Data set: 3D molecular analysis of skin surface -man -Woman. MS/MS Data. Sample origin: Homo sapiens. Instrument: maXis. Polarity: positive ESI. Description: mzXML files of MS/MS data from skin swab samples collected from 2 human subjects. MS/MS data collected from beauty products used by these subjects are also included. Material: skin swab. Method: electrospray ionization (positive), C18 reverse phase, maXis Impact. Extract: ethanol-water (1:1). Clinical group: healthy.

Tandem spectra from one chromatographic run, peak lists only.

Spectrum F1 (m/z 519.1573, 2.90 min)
Ion m/z;Abundance
355.1517;1000
392.1639;782
438.9421;769
279.1258;731
468.2738;731
331.1808;667
261.0673;654
365.8983;654
474.2444;641
321.1247;628

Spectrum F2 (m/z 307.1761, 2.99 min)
Ion m/z;Abundance
307.1749;1000
289.1663;480
199.1262;464
271.1491;448
145.0541;424
219.0164;424
181.0511;416
275.1929;416
233.1447;408
289.1321;408

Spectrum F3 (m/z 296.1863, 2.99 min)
Ion m/z;Abundance
294.2491;1000
161.1390;660
160.1370;610
178.1182;560
199.1234;550
135.0646;540
275.0603;520
132.0585;500
251.1215;500
279.1310;500

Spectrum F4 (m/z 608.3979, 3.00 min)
Ion m/z;Abundance
591.3570;1000
592.3612;897
440.2856;586
357.2212;569
177.1157;552
559.1851;509
129.0954;474
523.1252;422
325.2210;414
139.0040;405

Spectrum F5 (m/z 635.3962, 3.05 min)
Ion m/z;Abundance
267.1538;1000
133.0855;877
201.0601;574
132.9864;500
633.1857;484
221.1381;475
261.8942;443
372.2485;443
265.1691;434
567.6025;426

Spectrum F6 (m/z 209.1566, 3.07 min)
Ion m/z;Abundance
137.0913;1000
177.0562;980
168.9820;941
105.0139;882
191.1430;843
114.9545;784
168.9639;765
120.0540;725
138.9735;725
193.0510;725

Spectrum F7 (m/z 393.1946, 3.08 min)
Ion m/z;Abundance
245.0249;1000
356.1048;948
191.0625;931
296.1520;896
348.1504;879
346.1121;844
146.0553;827
130.9995;793
309.1800;776
352.2172;776

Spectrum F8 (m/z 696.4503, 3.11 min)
Ion m/z;Abundance
679.4059;1000
680.4103;242
441.2641;180
133.0880;177
619.8211;137
664.0253;137
177.1091;131
391.1869;122
124.0334;117
391.1161;117

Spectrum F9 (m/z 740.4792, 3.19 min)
Ion m/z;Abundance
723.4404;1000
724.4424;477
441.2609;394
483.3017;366
738.5684;361
668.7104;350
167.0627;344
607.6826;333
177.1140;305
566.8300;300

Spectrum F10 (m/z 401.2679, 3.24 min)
Ion m/z;Abundance
395.2229;1000
392.7436;790
384.2339;479
395.7271;460
177.1106;264
133.0825;199
393.2449;193
384.7288;164
396.2247;159
385.2253;114

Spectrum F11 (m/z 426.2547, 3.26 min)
Ion m/z;Abundance
417.2393;1000
426.2529;318
417.7395;280
294.1580;213
415.7711;209
133.0821;206
414.7594;202
166.0842;194
415.2215;156
210.1208;133

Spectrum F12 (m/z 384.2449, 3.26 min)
Ion m/z;Abundance
221.1351;1000
133.0827;627
361.0681;500
124.0822;491
299.1082;463
177.0521;436
382.1960;436
162.0616;427
178.1156;427
322.1329;427

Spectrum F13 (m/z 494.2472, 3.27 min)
Ion m/z;Abundance
107.0482;1000
315.1552;698
297.1477;680
316.1627;488
492.2507;465
151.0414;448
133.0652;430
165.0931;360
176.0710;337
164.1687;331

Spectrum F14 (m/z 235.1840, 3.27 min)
Ion m/z;Abundance
235.1801;1000
175.1476;563
133.0872;272
201.0602;272
192.1810;262
192.1010;233
145.0804;223
217.1039;223
189.0405;219
226.1181;209

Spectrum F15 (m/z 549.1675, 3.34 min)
Ion m/z;Abundance
545.2856;1000
510.2372;851
442.4763;836
260.0873;821
522.5016;821
219.1282;776
142.9595;746
148.0511;731
547.2625;701
141.0717;686

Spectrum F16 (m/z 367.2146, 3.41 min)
Ion m/z;Abundance
309.1675;1000
365.1966;651
251.1272;619
305.1825;603
293.1228;587
363.0332;516
349.1900;476
351.2205;468
310.1678;452
308.1553;437

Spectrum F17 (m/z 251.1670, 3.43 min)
Ion m/z;Abundance
249.1385;1000
242.1084;750
191.1037;614
231.1373;512
220.0690;500
99.0461;478
165.0036;455
249.1103;443
171.1101;421
202.0632;421

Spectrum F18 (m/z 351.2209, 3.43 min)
Ion m/z;Abundance
349.1557;1000
235.0935;847
144.0802;682
243.0569;671
183.1412;635
189.0186;635
299.1942;624
349.2319;611
251.0900;541
318.1571;541

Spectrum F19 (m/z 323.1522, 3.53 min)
Ion m/z;Abundance
323.1490;1000
206.1031;269
276.0586;256
250.0315;209
267.1215;205
170.0574;201
262.0682;201
237.1118;197
261.1476;197
262.2036;197

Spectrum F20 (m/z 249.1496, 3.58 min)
Ion m/z;Abundance
232.9379;1000
191.1091;953
158.9653;857
97.9951;746
137.0912;683
188.1084;635
232.1276;635
205.0501;603
177.0175;588
146.9995;572

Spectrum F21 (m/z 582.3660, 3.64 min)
Ion m/z;Abundance
221.1352;1000
580.3407;344
133.0845;316
199.1230;292
131.0699;278
155.0947;264
372.9818;260
467.2571;255
311.1528;250
463.2777;250

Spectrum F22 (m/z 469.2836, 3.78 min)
Ion m/z;Abundance
265.1594;1000
467.2585;926
133.0832;873
254.1425;738
221.1399;691
461.9555;691
147.1178;671
243.1478;557
199.1233;523
276.1477;470

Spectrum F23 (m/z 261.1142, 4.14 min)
Ion m/z;Abundance
190.0900;1000
138.0671;641
175.0822;598
154.0385;543
127.0908;489
98.9729;478
116.0539;413
130.0832;413
259.1128;402
153.0668;380

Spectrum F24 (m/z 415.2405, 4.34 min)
Ion m/z;Abundance
191.0695;1000
306.0941;966
228.1237;948
323.2264;862
215.1866;828
315.1185;828
181.0491;811
281.1974;811
107.0829;793
117.0658;793

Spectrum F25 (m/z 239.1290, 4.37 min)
Ion m/z;Abundance
160.0059;1000
169.0856;898
113.9878;837
183.1035;837
163.0740;796
121.0987;775
80.8872;653
177.0786;633
171.0711;571
193.0870;551

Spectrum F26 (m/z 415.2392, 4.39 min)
Ion m/z;Abundance
227.1244;1000
167.0655;864
220.1046;534
215.1110;500
130.0492;492
307.6773;466
377.1375;466
107.0839;458
169.1271;458
175.0059;432

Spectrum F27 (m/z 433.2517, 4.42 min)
Ion m/z;Abundance
415.2309;1000
227.1256;593
397.2218;544
416.2339;337
245.1390;329
228.1281;225
171.0991;205
177.1181;174
236.0951;166
246.1422;166

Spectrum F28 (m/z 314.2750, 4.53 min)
Ion m/z;Abundance
278.2454;1000
279.2509;543
197.1229;417
93.0702;397
137.1353;371
194.0058;351
294.2299;344
139.0718;338
283.0992;338
141.0195;331

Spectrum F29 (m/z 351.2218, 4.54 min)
Ion m/z;Abundance
349.1904;1000
305.0223;527
139.0132;491
288.1848;482
229.8286;464
232.1061;447
129.0590;438
240.2351;393
293.1590;375
246.1504;366

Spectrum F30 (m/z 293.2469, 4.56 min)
Ion m/z;Abundance
160.1323;1000
293.2434;649
161.1437;141
175.1635;134
275.1331;122
290.6938;122
222.1135;116
112.0728;112
225.1163;112
274.2689;109

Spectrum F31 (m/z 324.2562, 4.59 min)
Ion m/z;Abundance
274.2227;1000
193.1475;846
251.1337;769
135.0181;677
293.1317;677
281.0270;631
127.0860;615
184.1361;600
286.2758;600
267.1829;585

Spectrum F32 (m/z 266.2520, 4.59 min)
Ion m/z;Abundance
264.2308;1000
166.8414;778
123.0819;639
149.1329;583
147.0428;570
182.9982;570
175.1477;555
248.1559;542
182.0948;486
249.1445;486

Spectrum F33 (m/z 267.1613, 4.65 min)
Ion m/z;Abundance
180.0410;1000
237.1463;984
205.0786;766
159.0130;750
109.1011;719
221.1153;672
204.0426;656
227.1156;578
252.2138;531
125.0928;516

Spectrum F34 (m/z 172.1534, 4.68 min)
Ion m/z;Abundance
172.1511;1000
130.0112;640
156.0431;560
115.0953;540
129.1156;440
132.0036;370
146.1129;280

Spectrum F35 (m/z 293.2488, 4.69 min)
Ion m/z;Abundance
160.1336;1000
143.1245;171
246.1382;153
291.1945;147
97.0890;144
161.1330;144
112.1171;141
253.1058;138
143.0809;135
155.1023;135

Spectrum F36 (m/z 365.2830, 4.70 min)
Ion m/z;Abundance
262.2100;1000
307.2667;632
240.2293;564
273.1859;564
278.9660;470
263.2370;444
239.0155;427
80.0517;419
306.9235;410
109.0970;393

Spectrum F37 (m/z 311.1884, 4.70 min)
Ion m/z;Abundance
189.1034;1000
127.1087;948
267.0694;896
107.8926;879
183.0012;845
114.0579;810
309.1624;810
139.1096;793
309.1275;776
271.0782;758

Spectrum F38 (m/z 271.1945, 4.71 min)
Ion m/z;Abundance
230.1368;1000
156.1451;773
229.0784;773
135.0090;667
229.2079;652
227.0497;637
240.2293;621
255.2031;606
269.1490;606
171.0815;576

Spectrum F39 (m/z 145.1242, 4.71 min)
Ion m/z;Abundance
129.1121;1000
120.1082;827
131.9618;356
106.0217;314
117.0658;298
128.1248;267
111.0996;262
115.0228;246
138.1206;246
105.9500;236

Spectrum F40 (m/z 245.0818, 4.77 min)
Ion m/z;Abundance
147.1262;1000
144.0825;937
185.1586;778
228.1155;746
207.1358;683
181.1697;667
243.1189;572
120.0846;175

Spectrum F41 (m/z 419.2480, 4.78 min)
Ion m/z;Abundance
419.2421;1000
417.2237;496
279.1256;392
265.1637;379
393.1772;340
319.1376;333
399.4409;333
193.1367;327
227.0616;320
294.6917;320

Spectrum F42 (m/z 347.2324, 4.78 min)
Ion m/z;Abundance
119.0878;1000
327.2087;656
330.2252;645
226.2347;623
143.0833;523
287.1901;523
321.1602;523
156.0630;478
130.9949;467
218.1806;456

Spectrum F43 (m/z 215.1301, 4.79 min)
Ion m/z;Abundance
167.8896;1000
208.1396;977
174.9874;930
213.1277;907
92.8977;884
105.0527;837
198.1333;744

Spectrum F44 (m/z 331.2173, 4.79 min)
Ion m/z;Abundance
313.2126;1000
171.1008;889
239.2385;645
241.0074;633
143.1096;566
121.1009;556
312.2883;556
329.2148;544
189.1199;533
271.8752;533

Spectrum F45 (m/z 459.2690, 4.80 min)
Ion m/z;Abundance
254.1488;1000
441.2466;728
146.0986;563
423.2344;563
242.1116;553
386.2041;553
238.2809;524
457.6841;505
151.1083;495
95.0487;485

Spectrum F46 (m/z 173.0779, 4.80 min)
Ion m/z;Abundance
173.0786;1000
155.9686;261
116.0582;234
140.0502;229
98.0957;202

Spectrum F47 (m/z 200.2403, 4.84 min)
Ion m/z;Abundance
198.0944;1000
156.0512;865
182.9585;788
128.9871;750
76.9783;712
181.0844;692
110.9719;635
165.0857;577
127.1112;519
154.0955;442

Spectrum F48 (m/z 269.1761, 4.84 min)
Ion m/z;Abundance
267.1555;1000
249.1076;710
269.1730;580
195.1392;570
89.0053;560
112.0247;560
223.1389;510
227.0591;510
129.0866;430
222.8504;430

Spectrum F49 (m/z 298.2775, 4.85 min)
Ion m/z;Abundance
280.2598;1000
164.8838;225
139.1075;204
296.1697;189
248.2383;178
262.2491;178
250.9895;171
100.9948;167
179.0201;164
282.2671;164

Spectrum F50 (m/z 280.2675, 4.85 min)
Ion m/z;Abundance
280.2635;1000
260.2400;113
250.2436;87
120.0848;86
134.0260;84
221.0318;84
222.0846;84
112.8668;82
123.0669;82
262.2531;82

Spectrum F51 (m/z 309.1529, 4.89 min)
Ion m/z;Abundance
147.0408;1000
191.0956;946
307.1827;946
235.0762;838
162.0769;811
171.0962;784
139.0768;757
148.0416;757
254.0949;757
167.1349;730

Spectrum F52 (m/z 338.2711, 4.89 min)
Ion m/z;Abundance
214.0673;1000
259.1064;912
107.0551;824
263.0100;824
192.2032;737
261.1478;737
194.9416;719
223.1265;684
295.1428;667
185.0126;649

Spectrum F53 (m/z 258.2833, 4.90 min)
Ion m/z;Abundance
147.1035;1000
195.0583;534
240.0969;511
107.0818;500
223.0463;500
238.9696;455
233.2025;443
256.2313;420
219.0489;375
177.0469;352

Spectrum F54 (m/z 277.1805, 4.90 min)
Ion m/z;Abundance
223.0552;1000
184.0771;831
142.1257;785
183.0983;708
196.1494;692
160.0286;662
275.1147;662
98.9808;646
244.0945;646
257.1336;646

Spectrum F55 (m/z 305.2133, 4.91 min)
Ion m/z;Abundance
242.0994;1000
276.0555;778
264.0084;764
303.2288;722
303.1858;680
145.0878;611
205.1217;570
213.0407;555
237.9125;542
187.0920;528

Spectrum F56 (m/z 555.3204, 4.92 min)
Ion m/z;Abundance
397.2131;1000
145.1789;985
537.0411;985
422.7581;816
445.2736;816
133.0871;785
243.1472;785
323.1896;770
188.0947;754
332.3882;754

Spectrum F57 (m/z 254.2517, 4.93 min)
Ion m/z;Abundance
194.9971;1000
193.1036;969
171.9077;907
181.0465;907
119.0900;828
252.1349;813
163.0741;797
207.1072;766
124.1088;703
133.0828;640

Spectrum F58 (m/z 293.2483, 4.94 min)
Ion m/z;Abundance
160.1313;1000
142.1327;177
291.1253;163
135.1109;160
156.9943;160
107.0488;151
161.0548;137
258.1525;131
177.1633;128
118.9880;125

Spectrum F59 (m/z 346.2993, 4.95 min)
Ion m/z;Abundance
346.2955;1000
227.1983;453
159.0909;70
223.1324;68
287.2031;68
310.3008;66
116.0796;64
135.1155;64
215.0437;64
131.0678;62

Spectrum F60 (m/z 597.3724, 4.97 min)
Ion m/z;Abundance
306.2512;1000
560.7913;953
587.6048;938
594.9799;891
153.0890;875
193.1120;796
212.1295;796
203.1114;781
279.8145;781
341.2487;766
